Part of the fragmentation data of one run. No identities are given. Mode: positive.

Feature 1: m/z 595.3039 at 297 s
m/z (Th), rel. int.
595.3088, 100
593.3268, 20
587.2560, 6
577.3778, 9
575.3616, 6
559.3655, 7
483.3306, 5
474.2732, 6
457.2375, 5
397.2288, 6
384.1642, 5
379.2094, 5
365.1371, 8
343.1467, 6
337.1980, 6
337.1032, 10
309.1005, 5
283.1481, 6
227.1256, 10
209.1308, 5
165.0558, 5
163.0750, 7
135.0815, 5
131.0830, 5
125.0915, 7
123.0784, 5
111.0450, 5
91.0561, 6

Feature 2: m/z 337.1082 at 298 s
m/z (Th), rel. int.
337.1035, 100
335.2194, 11
320.1805, 3
319.2220, 4
317.2098, 5
301.1823, 3
294.1609, 3
279.1461, 3
264.1400, 3
263.0793, 3
251.0802, 3
248.0838, 3
245.0681, 3
242.1172, 3
224.1288, 3
222.1390, 3
211.0678, 3
207.1035, 4
201.0766, 3
189.1368, 3
185.1253, 3
169.0636, 4
153.1240, 3
139.1100, 3
133.1030, 3
122.0615, 3
118.0793, 4
115.0592, 4

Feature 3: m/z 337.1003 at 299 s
m/z (Th), rel. int.
337.1031, 100
335.2960, 4
335.2159, 26
335.1704, 7
326.1416, 4
313.0978, 4
297.1930, 5
283.0257, 4
271.2470, 4
268.1388, 5
260.1707, 4
259.0783, 4
257.1841, 4
239.1685, 5
229.0846, 5
211.1080, 4
209.1109, 4
164.1094, 4
161.0951, 4
153.0181, 4
151.1107, 4
151.0643, 5
137.0980, 4
136.0851, 4
125.0980, 4
120.9853, 4
105.0361, 5
91.0541, 6

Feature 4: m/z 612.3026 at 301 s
m/z (Th), rel. int.
612.3038, 100
609.3073, 10
603.8105, 11
579.3579, 10
575.3529, 12
561.3914, 13
553.2969, 10
516.2167, 12
379.2394, 10
375.1965, 10
338.0984, 15
337.2013, 13
337.1040, 14
329.6776, 12
309.1987, 10
297.1353, 12
272.1619, 10
267.1499, 14
255.1481, 10
251.1605, 11
245.0724, 12
243.1053, 10
229.1001, 11
180.0856, 10
163.0779, 12
149.0951, 14
105.0695, 14
95.0469, 10

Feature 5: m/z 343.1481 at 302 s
m/z (Th), rel. int.
333.6743, 5
327.2326, 6
309.2015, 8
291.1953, 8
267.0980, 6
243.0862, 6
225.1178, 5
209.0506, 5
195.0525, 6
193.7995, 5
190.1003, 6
187.1540, 6
185.1305, 6
181.0844, 5
179.0329, 5
177.0777, 5
171.1178, 6
169.1573, 5
165.0819, 6
164.0789, 19
163.0744, 100
162.9500, 5
151.1156, 5
145.0626, 5
144.0801, 5
142.0967, 6
106.0368, 5
105.0331, 53

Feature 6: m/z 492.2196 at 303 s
m/z (Th), rel. int.
489.2817, 9
438.2293, 8
399.1398, 12
341.6857, 8
341.1015, 44
287.1644, 8
265.1070, 11
261.0998, 11
249.1805, 9
244.0943, 8
239.1278, 8
233.0766, 9
211.0900, 8
207.0658, 10
199.1469, 8
194.0935, 8
193.0830, 59
165.1346, 8
159.1140, 9
153.0995, 8
150.0622, 19
149.0959, 8
149.0584, 100
149.0226, 25
143.1031, 8
118.0937, 9
117.0905, 54
105.0322, 40

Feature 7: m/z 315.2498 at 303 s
m/z (Th), rel. int.
279.2312, 25
279.1962, 11
272.0954, 7
271.1125, 7
259.1900, 8
257.0180, 6
250.1921, 6
243.2115, 7
223.2095, 7
223.0818, 7
202.0867, 7
179.1471, 7
177.1066, 7
167.1050, 9
163.1453, 7
163.0920, 6
155.0680, 6
151.1521, 8
150.0602, 19
149.0589, 100
137.1290, 7
133.0997, 11
125.0935, 6
123.1173, 11
116.0463, 7
109.1015, 10
107.0875, 7
105.0313, 37

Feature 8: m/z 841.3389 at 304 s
m/z (Th), rel. int.
841.3436, 100
838.3856, 6
751.4446, 6
722.0089, 7
541.2425, 8
539.2883, 6
491.2428, 9
481.2159, 17
469.2850, 6
462.2825, 6
421.1972, 12
411.9213, 6
318.8510, 6
283.1310, 6
279.1721, 15
237.1603, 10
227.1268, 8
196.1229, 10
195.1133, 8
193.1023, 6
181.0817, 6
159.0801, 6
143.0828, 6
143.0605, 6
131.0806, 8
125.0913, 6
123.0782, 9
95.0874, 6

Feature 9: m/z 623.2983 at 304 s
m/z (Th), rel. int.
623.3032, 100
621.3681, 21
621.3133, 14
589.3578, 10
555.3439, 11
450.2686, 12
425.2422, 16
417.2567, 16
381.2467, 10
365.1313, 11
365.0827, 11
354.1419, 10
347.1801, 10
336.6734, 11
309.0966, 10
307.1884, 24
279.0295, 10
276.0717, 13
189.1119, 11
166.0942, 12
147.1243, 11
138.1010, 10
137.0889, 11
127.0042, 10
123.0826, 10
121.1055, 11
109.0947, 10
99.0815, 11

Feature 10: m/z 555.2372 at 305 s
m/z (Th), rel. int.
555.2383, 100
540.3243, 11
539.3550, 13
539.2900, 10
537.3495, 11
537.3002, 12
536.3343, 9
535.3179, 8
503.3215, 10
501.2989, 9
500.3355, 8
405.2743, 8
399.1879, 8
391.1667, 8
299.1635, 8
263.1260, 8
261.1110, 8
245.1431, 8
227.1657, 13
227.1276, 11
193.1330, 8
163.1134, 13
145.0987, 10
142.9440, 8
117.0673, 25
115.0526, 11
107.0845, 12
93.0748, 8

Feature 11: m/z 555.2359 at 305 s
m/z (Th), rel. int.
555.2400, 100
553.2862, 8
544.2550, 7
541.2925, 7
537.3260, 15
536.3526, 9
495.2268, 7
411.2325, 8
371.2367, 9
367.2421, 9
351.1969, 7
345.1538, 7
338.1021, 8
337.1888, 8
307.1535, 9
272.1783, 7
246.1339, 7
236.1103, 7
153.0873, 8
145.0964, 11
143.1049, 11
141.1175, 8
127.1054, 6
125.0927, 6
125.0583, 7
105.0730, 8
93.0679, 7
91.0543, 7

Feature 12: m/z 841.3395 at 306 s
m/z (Th), rel. int.
841.3461, 100
839.3212, 8
837.3610, 8
809.4286, 8
700.3467, 8
601.2492, 8
541.2405, 9
497.2861, 9
460.2357, 9
425.7354, 8
409.2071, 8
400.2161, 10
385.8890, 8
279.1737, 11
221.1283, 10
207.1209, 11
193.0984, 15
179.0678, 8
169.0974, 11
167.0887, 8
159.1169, 8
155.0827, 9
151.1110, 11
151.0744, 8
145.0964, 12
142.0795, 8
119.0836, 12
117.0683, 10

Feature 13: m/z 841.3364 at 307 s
m/z (Th), rel. int.
839.5146, 56
607.2792, 46
601.2550, 57
541.2496, 52
530.2736, 44
523.8061, 41
479.2703, 43
459.2193, 44
429.2334, 48
421.1083, 43
417.2678, 49
327.1375, 46
299.2329, 46
279.1693, 100
245.1481, 43
227.1093, 41
193.1066, 52
179.0572, 41
169.0993, 44
167.0729, 49
155.0842, 41
146.0703, 46
135.0853, 43
131.0822, 66
130.0699, 41
123.0775, 44
111.0472, 41
107.0899, 57

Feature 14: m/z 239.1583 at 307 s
m/z (Th), rel. int.
239.1581, 30
231.1113, 6
207.1463, 5
205.1310, 6
198.1804, 6
180.0867, 5
179.1420, 8
166.9435, 6
165.0883, 6
164.0778, 11
163.0749, 100
161.1355, 6
161.0940, 5
159.1128, 12
155.1058, 6
153.0894, 6
147.1196, 7
145.0674, 9
140.0776, 5
135.1220, 7
124.0861, 7
121.1034, 6
113.0251, 6
111.0838, 9
110.0312, 5
109.1007, 5
105.0667, 7
105.0323, 53

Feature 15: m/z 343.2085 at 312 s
m/z (Th), rel. int.
326.2392, 10
325.2041, 7
320.1275, 8
314.1476, 7
296.1012, 6
288.1634, 6
277.1039, 6
245.0683, 11
230.1032, 7
227.1250, 16
212.1409, 6
209.1160, 6
189.1106, 11
184.0046, 6
173.1318, 7
165.0755, 7
164.0766, 19
163.0746, 100
155.1075, 11
148.9437, 6
145.0964, 8
143.1091, 8
137.0959, 13
134.0659, 7
119.0839, 7
107.0837, 12
106.0186, 6
105.0331, 55

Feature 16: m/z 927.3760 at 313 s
m/z (Th), rel. int.
927.3849, 100
925.3854, 10
924.4443, 7
747.3147, 10
689.9315, 6
687.2966, 7
628.2908, 8
627.2826, 7
601.5211, 6
596.0432, 7
569.2711, 7
568.2531, 9
567.2582, 8
473.2090, 6
366.2162, 7
305.1852, 10
294.1133, 6
247.1440, 11
223.1358, 7
221.1286, 9
204.0876, 7
197.1353, 10
173.1370, 6
169.1007, 7
157.1031, 8
145.1024, 11
131.0844, 6
117.0690, 6

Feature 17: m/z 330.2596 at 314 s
m/z (Th), rel. int.
304.1988, 5
296.2235, 7
295.2292, 12
293.2070, 7
280.2290, 5
279.2323, 7
277.2158, 33
261.2144, 5
260.1679, 9
237.2178, 10
213.1440, 6
209.1515, 5
196.1400, 8
195.1351, 15
193.1582, 7
177.1266, 7
173.1239, 9
161.1304, 5
149.1320, 6
149.0587, 100
139.1109, 8
133.0977, 6
126.9820, 5
113.0570, 6
107.0837, 5
105.0686, 8
105.0331, 22
99.0789, 5

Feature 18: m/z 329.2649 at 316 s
m/z (Th), rel. int.
299.1292, 7
296.2308, 10
296.1555, 7
295.2287, 22
293.2175, 10
291.1338, 8
284.1374, 8
279.2228, 7
278.2174, 7
277.2123, 9
261.1305, 9
240.1258, 7
228.1258, 8
226.0854, 8
219.1267, 8
189.0820, 8
185.1090, 7
161.0977, 7
154.1293, 7
149.0585, 100
148.8391, 8
142.0778, 7
125.0949, 7
122.9284, 8
109.0657, 8
105.1258, 7
105.0321, 29
84.9123, 7

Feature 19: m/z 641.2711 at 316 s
m/z (Th), rel. int.
641.2769, 100
639.3970, 7
639.3090, 8
609.3621, 9
582.2604, 9
499.7088, 7
448.2292, 7
397.2192, 10
343.1430, 7
339.2173, 7
335.2200, 9
265.1424, 10
201.0455, 10
200.1515, 9
199.1484, 10
145.0967, 7
143.0833, 13
142.0777, 7
139.0372, 7
135.1174, 7
131.0880, 8
129.0686, 15
115.0612, 7
111.0771, 7
107.0846, 8
105.0320, 7
95.0797, 7
91.0550, 7

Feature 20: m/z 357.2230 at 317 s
m/z (Th), rel. int.
357.2227, 30
355.2787, 7
337.2146, 6
336.1594, 6
321.1985, 8
311.2291, 7
307.1006, 7
267.1923, 6
251.1367, 6
229.0846, 8
224.9598, 7
221.1502, 7
203.1104, 6
197.1350, 6
189.0218, 6
183.1396, 6
177.1294, 6
167.1054, 6
164.0788, 7
163.0742, 100
159.1153, 6
157.0815, 7
127.1085, 6
111.0805, 8
109.0739, 6
105.0327, 44
95.0468, 6
93.0340, 6

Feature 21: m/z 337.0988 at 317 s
m/z (Th), rel. int.
337.1028, 100
335.2186, 61
335.0631, 4
334.6738, 4
321.1629, 4
320.2657, 4
279.1658, 5
275.2070, 4
266.1761, 4
261.1047, 4
242.1603, 4
239.9686, 8
233.1468, 3
225.1447, 4
221.9581, 4
205.1168, 4
205.0399, 4
184.9980, 3
178.1190, 3
165.0940, 4
163.1532, 4
157.0680, 3
150.9861, 6
150.0446, 4
139.1122, 4
137.0563, 4
123.0496, 4
111.1120, 4

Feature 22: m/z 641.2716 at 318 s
m/z (Th), rel. int.
641.2744, 100
638.3243, 14
633.3411, 10
589.3394, 12
581.3713, 10
562.2909, 14
501.2767, 13
467.2335, 10
463.2796, 12
446.7492, 11
443.2598, 16
405.2325, 10
370.1415, 10
365.1306, 21
337.1065, 12
333.1972, 10
319.1391, 10
295.2265, 10
233.1531, 15
227.1271, 10
194.1070, 11
193.1332, 10
149.0576, 20
147.0835, 12
145.0974, 14
135.0782, 10
121.0707, 11
105.0321, 15

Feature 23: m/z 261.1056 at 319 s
m/z (Th), rel. int.
261.1088, 100
259.0989, 5
225.1180, 5
220.0401, 6
217.9482, 6
207.1435, 11
193.1249, 6
185.1577, 5
185.0495, 5
165.1299, 6
159.0653, 6
140.0730, 5
121.0947, 5

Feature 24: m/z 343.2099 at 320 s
m/z (Th), rel. int.
343.2131, 5
325.2448, 4
325.2003, 10
324.1342, 4
319.1780, 4
309.0793, 7
302.1802, 4
293.2000, 4
290.1794, 5
289.1779, 4
278.1404, 5
248.1056, 5
236.1222, 4
199.0939, 5
195.0998, 5
191.0995, 7
187.0970, 5
171.0982, 7
164.0784, 11
163.0749, 100
155.1074, 6
149.0575, 6
133.0983, 5
131.0010, 6
125.0951, 6
108.9888, 4
106.0364, 7
105.0316, 39

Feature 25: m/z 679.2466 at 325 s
m/z (Th), rel. int.
677.3470, 5
676.3771, 3
662.4185, 3
523.0049, 2
403.2468, 4
383.1516, 3
367.1798, 4
367.1356, 4
366.8402, 3
366.1369, 21
365.2692, 2
365.2216, 3
365.1340, 100
363.1775, 2
340.1079, 4
338.1057, 22
337.1028, 61
316.9089, 2
227.1252, 5
219.1180, 3
195.1165, 2
192.1150, 2
175.1176, 2
173.1369, 2
163.0745, 7
150.0648, 3
147.0430, 3
105.0321, 5

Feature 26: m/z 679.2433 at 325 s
m/z (Th), rel. int.
677.4076, 5
675.3719, 4
659.4504, 3
645.4376, 2
522.2319, 2
478.2732, 3
440.4802, 2
412.1797, 3
370.1373, 2
367.1480, 6
366.1373, 21
365.2335, 3
365.1347, 100
364.9803, 2
364.1489, 2
347.1579, 2
338.1054, 13
337.1031, 59
334.1284, 3
288.1190, 3
252.2059, 2
221.1206, 3
203.1114, 2
157.1054, 3
149.0564, 4
126.0918, 2
117.0703, 2
106.0307, 2

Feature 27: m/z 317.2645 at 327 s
m/z (Th), rel. int.
315.1528, 5
299.2555, 4
292.1597, 3
281.2449, 8
279.2328, 3
263.2378, 9
246.2295, 3
245.2285, 7
207.1750, 5
189.1603, 4
179.1785, 3
179.1438, 3
155.1428, 3
153.1660, 3
151.0621, 3
150.0623, 14
149.0591, 100
147.1088, 3
141.1234, 3
125.1294, 3
124.1196, 3
124.0819, 3
123.1160, 3
121.1028, 5
119.0841, 5
105.0326, 27
97.0989, 4
91.0524, 4

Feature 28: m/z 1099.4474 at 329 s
m/z (Th), rel. int.
1099.4542, 100
1096.5128, 14
1094.5076, 12
980.4080, 9
979.4276, 15
920.3750, 12
919.3907, 16
861.3795, 9
860.3699, 11
800.3502, 11
799.3441, 13
523.2183, 12
477.2620, 8
435.2467, 9
289.1545, 9
278.1735, 8
266.1144, 8
259.1443, 8
255.1032, 12
227.1254, 9
209.1311, 9
203.0868, 12
191.0829, 9
183.1234, 10
143.0867, 8
131.0885, 12
127.0737, 10
117.0681, 10

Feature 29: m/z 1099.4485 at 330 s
m/z (Th), rel. int.
1099.4550, 100
1096.5090, 9
1095.5598, 7
1040.4364, 6
979.4119, 11
919.3772, 8
860.3719, 8
859.3799, 14
800.3380, 6
799.3470, 10
740.3318, 8
739.3216, 9
697.3024, 6
635.3278, 7
619.2867, 6
559.2667, 10
537.2811, 7
417.2432, 9
359.1926, 8
357.2162, 6
229.1014, 7
221.1280, 9
219.1143, 7
207.1174, 7
191.0800, 6
169.1010, 7
155.0865, 7
118.0704, 8

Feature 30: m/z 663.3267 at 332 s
m/z (Th), rel. int.
629.3862, 29
625.3409, 37
510.2842, 36
475.3069, 37
459.2998, 33
454.2704, 23
439.2932, 36
402.1908, 22
399.2218, 33
349.1986, 37
347.2249, 21
343.1506, 22
337.1033, 100
327.1840, 25
293.1609, 23
289.1780, 22
279.1560, 25
267.1486, 22
249.1088, 27
245.0649, 21
235.1884, 21
228.1315, 21
227.1314, 45
211.0967, 25
207.1149, 24
194.0931, 25
189.1122, 34
161.0876, 25

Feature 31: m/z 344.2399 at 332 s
m/z (Th), rel. int.
324.2274, 6
311.2363, 13
303.1938, 7
295.2360, 7
292.1917, 6
291.1947, 29
263.2327, 6
263.0489, 7
244.0576, 7
201.1669, 7
194.1235, 13
193.1189, 35
192.1150, 8
173.0061, 6
171.1001, 6
169.1187, 6
166.0919, 6
165.0711, 7
164.0753, 25
163.0745, 100
149.1280, 6
129.0672, 6
123.0479, 7
119.0816, 7
113.0590, 6
106.0346, 7
105.0332, 80
99.0460, 7

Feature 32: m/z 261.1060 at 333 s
m/z (Th), rel. int.
261.1094, 100
259.0976, 6
255.0652, 8
243.1917, 10
227.1569, 6
227.1000, 7
223.0940, 9
218.0861, 6
215.0521, 8
209.1505, 5
207.1463, 7
203.1795, 6
197.1965, 8
181.1139, 6
173.0740, 7
167.1003, 7
151.1401, 7
149.1352, 6
147.1148, 7
113.0547, 8
109.0657, 9

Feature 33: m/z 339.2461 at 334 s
m/z (Th), rel. int.
339.2491, 23
337.2325, 7
337.1037, 100
330.0352, 3
321.2459, 3
321.1457, 3
319.1607, 3
317.1713, 3
317.1465, 3
303.1907, 3
279.1920, 3
271.0512, 3
269.1887, 4
260.1007, 3
219.9637, 3
214.0361, 3
211.9789, 3
193.1500, 3
189.0304, 3
177.0648, 3
163.0734, 4
161.0878, 3
153.1266, 3
133.0985, 3
128.0620, 3
123.0807, 3
111.0451, 4
105.0325, 5

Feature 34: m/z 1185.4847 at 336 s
m/z (Th), rel. int.
1185.4940, 100
1183.5592, 11
1181.5421, 9
1126.4752, 15
1125.4744, 9
1067.4591, 8
1066.4600, 15
1065.4537, 11
1006.4258, 9
1005.4368, 26
946.4120, 20
945.4142, 18
886.3767, 9
885.3964, 9
826.3718, 10
707.3415, 9
705.3385, 10
564.3007, 12
563.3021, 9
503.2753, 11
383.2332, 8
329.1954, 9
303.2080, 9
258.1517, 10
257.1309, 10
205.1021, 14
199.1195, 8
165.0969, 10

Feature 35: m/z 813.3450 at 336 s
m/z (Th), rel. int.
813.3494, 100
810.5031, 11
809.3994, 11
798.4590, 9
769.5931, 9
755.3416, 8
473.2605, 11
453.2088, 14
381.2161, 8
315.1947, 10
265.1781, 8
251.1786, 15
196.1251, 14
185.1307, 11
174.1402, 8
169.1015, 12
168.0918, 7
151.1157, 9
144.0937, 8
143.0856, 7
143.0582, 7
139.0818, 7
133.1017, 7
129.0676, 9
115.0463, 8
107.0486, 8
105.0699, 7
95.0837, 10

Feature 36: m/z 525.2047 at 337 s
m/z (Th), rel. int.
525.2087, 100
523.3586, 4
523.3217, 4
507.3801, 7
490.3598, 4
489.3702, 3
471.3595, 4
465.3011, 5
383.2447, 4
365.1353, 16
363.2237, 5
351.2322, 4
337.1173, 5
301.9968, 3
280.1565, 5
267.1532, 3
261.1098, 3
227.1178, 4
225.1625, 4
211.1690, 5
167.1002, 3
153.0918, 4
137.0964, 4
127.1096, 7
125.0992, 4
123.0782, 5
117.0681, 3
107.0876, 6

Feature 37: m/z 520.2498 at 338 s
m/z (Th), rel. int.
518.3042, 21
517.2968, 40
502.3192, 20
483.3388, 25
427.1796, 35
424.1688, 20
383.2174, 24
366.1509, 23
365.1382, 32
337.2736, 30
329.2331, 20
303.1796, 20
284.1573, 21
239.1285, 25
223.0701, 20
221.1159, 41
207.0647, 20
184.0736, 76
164.0783, 31
163.0735, 100
158.0637, 19
140.0870, 24
124.9982, 29
117.0899, 80
115.8687, 21
105.0334, 54
104.1073, 54
98.9826, 31

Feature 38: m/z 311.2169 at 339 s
m/z (Th), rel. int.
301.1305, 5
295.2236, 10
294.2141, 28
293.2106, 100
275.1995, 7
265.2104, 5
247.2059, 9
233.1529, 5
212.1349, 5
211.1300, 13
209.1197, 7
195.1331, 5
193.1203, 7
183.0240, 5
181.1220, 7
173.1368, 6
173.0113, 5
147.1186, 5
142.0731, 6
136.0728, 5
127.1074, 5
126.1432, 5
125.0942, 14
111.0806, 5
109.0657, 5
107.0877, 5
105.0345, 7
97.0615, 5

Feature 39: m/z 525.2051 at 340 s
m/z (Th), rel. int.
525.2057, 100
523.3096, 7
511.3407, 9
507.3604, 10
492.3749, 9
491.3780, 14
472.2844, 7
408.2102, 10
403.3323, 7
365.1312, 15
354.1801, 8
344.2715, 7
305.0997, 8
287.1687, 7
273.1763, 8
249.1432, 7
233.0773, 11
220.9614, 7
213.0947, 7
193.0671, 8
165.0891, 8
164.1122, 8
158.0865, 8
149.0189, 8
147.1136, 7
123.1204, 7
111.0786, 7
91.0543, 7

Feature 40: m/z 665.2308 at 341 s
m/z (Th), rel. int.
663.3799, 8
662.4546, 10
647.4222, 10
646.3983, 9
572.8008, 7
530.2136, 8
493.2814, 9
417.2532, 7
400.1321, 9
367.2479, 8
358.6877, 7
352.1186, 17
351.2152, 9
351.1201, 100
344.2343, 8
338.1040, 19
337.1034, 75
319.1817, 11
309.1949, 8
293.2070, 7
252.1651, 8
251.0802, 9
230.1423, 9
227.1630, 8
177.1265, 8
143.1058, 9
128.1136, 7
109.1052, 7

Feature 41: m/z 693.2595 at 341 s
m/z (Th), rel. int.
691.4053, 22
641.3736, 9
637.3669, 11
520.2852, 8
496.7538, 9
485.2820, 11
410.3054, 8
408.1777, 10
388.2981, 9
382.0162, 8
377.2786, 10
376.2560, 8
366.1360, 46
365.1353, 100
352.1211, 32
351.1854, 8
351.1194, 78
334.2124, 8
311.2027, 8
288.1294, 9
285.1337, 9
243.1298, 8
229.1480, 9
227.1241, 19
221.1356, 9
163.0797, 9
151.0620, 9
129.0718, 8

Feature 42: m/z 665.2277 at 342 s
m/z (Th), rel. int.
663.3911, 15
663.3340, 7
569.6878, 7
505.2483, 6
494.2925, 7
427.2125, 6
422.2220, 6
365.1410, 16
352.1208, 13
351.2185, 5
351.1169, 78
340.1260, 5
338.1044, 16
337.1035, 100
320.1909, 6
314.1787, 5
293.2079, 6
281.1458, 7
248.2088, 6
235.0936, 6
233.0617, 7
219.1325, 5
211.1398, 5
133.1015, 8
119.0468, 8
111.0721, 6
107.0883, 6
101.0604, 6

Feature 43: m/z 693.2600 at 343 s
m/z (Th), rel. int.
691.4197, 10
691.3532, 9
690.5363, 8
690.4202, 9
690.3885, 9
659.3718, 11
597.2855, 8
459.2841, 9
381.2248, 12
381.1032, 13
367.1429, 11
366.1347, 38
365.1357, 100
357.1752, 8
352.1248, 18
351.1172, 45
337.1196, 9
330.1970, 8
303.1900, 10
275.1443, 9
245.1425, 9
237.1680, 8
199.1091, 8
169.0513, 8
154.0971, 8
150.0640, 8
149.1254, 8
143.0832, 11

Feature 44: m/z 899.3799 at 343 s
m/z (Th), rel. int.
899.3875, 100
897.4879, 6
896.5499, 6
896.4355, 8
849.3471, 5
820.3699, 6
818.3879, 7
659.2878, 5
559.3245, 6
543.8553, 5
539.2585, 7
508.9556, 5
479.2396, 8
475.2260, 6
419.2086, 6
355.2311, 5
351.1144, 6
341.1903, 5
339.1992, 5
337.2115, 9
315.2899, 5
277.1920, 8
199.1388, 8
161.0901, 6
157.1004, 7
141.0677, 6
129.0679, 6
117.0676, 10

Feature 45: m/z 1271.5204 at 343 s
m/z (Th), rel. int.
1271.5245, 100
1268.5707, 12
1267.5959, 15
1212.5040, 12
1211.5155, 22
1153.4888, 10
1152.4960, 18
1151.4896, 21
1092.5370, 12
1092.4718, 10
1091.4747, 24
1032.4528, 18
1031.4606, 25
971.4236, 15
911.4199, 11
911.3815, 11
851.3845, 9
791.3687, 9
673.3275, 11
451.2498, 12
339.1918, 12
329.1839, 9
263.1303, 12
259.1507, 15
227.1419, 12
171.1153, 9
151.0717, 9
105.0715, 11

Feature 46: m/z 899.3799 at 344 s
m/z (Th), rel. int.
899.3886, 100
897.5115, 8
896.4214, 8
763.3474, 7
719.3959, 7
599.2838, 8
539.2678, 9
518.7558, 7
479.2404, 7
419.2166, 7
417.2540, 9
397.2339, 13
337.2127, 7
321.1745, 7
288.1907, 7
277.1928, 22
262.1087, 7
223.1470, 8
210.1431, 8
193.1021, 12
184.1207, 7
183.1132, 7
179.0866, 10
171.1158, 11
165.0868, 9
160.1205, 7
131.0838, 11
119.0845, 6

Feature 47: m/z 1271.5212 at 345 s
m/z (Th), rel. int.
1271.5321, 100
1268.5907, 17
1266.5712, 12
1212.5155, 20
1211.5115, 30
1153.4663, 14
1152.4960, 21
1151.4995, 26
1092.4701, 14
1091.4691, 9
1032.4419, 12
1031.4469, 22
972.4315, 8
971.4155, 20
851.3817, 8
791.3789, 10
589.3174, 10
529.2983, 9
355.1727, 8
323.1872, 9
313.2148, 10
303.1713, 12
239.1437, 8
219.1184, 10
193.1004, 8
185.0956, 8
179.0840, 10
169.0984, 7

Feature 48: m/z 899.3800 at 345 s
m/z (Th), rel. int.
899.3919, 100
897.4800, 11
896.4614, 6
778.8301, 10
617.8198, 6
599.2871, 8
561.3429, 6
539.2643, 7
535.3130, 6
480.3204, 7
479.2516, 11
478.4747, 7
440.1395, 6
377.2949, 7
338.2174, 8
337.2161, 9
290.1788, 6
289.1805, 6
277.1911, 12
257.1849, 6
209.1297, 6
153.0677, 6
147.1128, 8
137.0986, 6
129.0698, 9
121.0994, 6
96.0888, 6
91.0541, 6

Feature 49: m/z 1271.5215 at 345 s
m/z (Th), rel. int.
1271.5400, 100
1267.5708, 16
1213.5363, 10
1212.5050, 27
1211.4966, 17
1152.4940, 17
1151.4958, 34
1091.4594, 30
1032.4570, 11
1031.4504, 33
971.4385, 16
912.4071, 11
792.3569, 10
709.3698, 13
661.3818, 9
649.3326, 10
470.2820, 21
427.2632, 12
419.1853, 9
409.2627, 11
351.2095, 11
325.1727, 10
312.1566, 9
298.1681, 9
285.1713, 10
221.1290, 9
199.1115, 9
187.1030, 10

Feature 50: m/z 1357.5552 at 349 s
m/z (Th), rel. int.
1357.5721, 100
1355.5940, 9
1354.6130, 7
1353.6127, 12
1298.5563, 21
1297.5492, 31
1239.5620, 9
1239.5024, 12
1238.5146, 33
1237.5259, 29
1179.5077, 8
1178.4988, 10
1177.5052, 18
1118.4834, 11
1117.4761, 15
997.4333, 11
795.3908, 9
735.3816, 8
556.3280, 7
555.3060, 7
505.2659, 8
495.2894, 9
355.2052, 11
228.1436, 7
219.1088, 8
169.0952, 8
157.1003, 11
142.0776, 11

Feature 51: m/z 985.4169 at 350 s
m/z (Th), rel. int.
985.4258, 100
983.4635, 14
806.3667, 13
686.3345, 11
685.3179, 13
627.2911, 12
589.0399, 13
565.2737, 12
505.2558, 13
427.2267, 15
423.2607, 15
363.2354, 14
303.2130, 15
239.1577, 11
235.1395, 11
226.1662, 16
222.1393, 12
220.1228, 13
219.1119, 23
205.1026, 15
197.1308, 13
191.0789, 12
181.0983, 14
179.0961, 13
134.1117, 11
119.0878, 13
117.0665, 19
95.0842, 17

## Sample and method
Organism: Homo sapiens
Instrument: maXis
Material: skin swab
Data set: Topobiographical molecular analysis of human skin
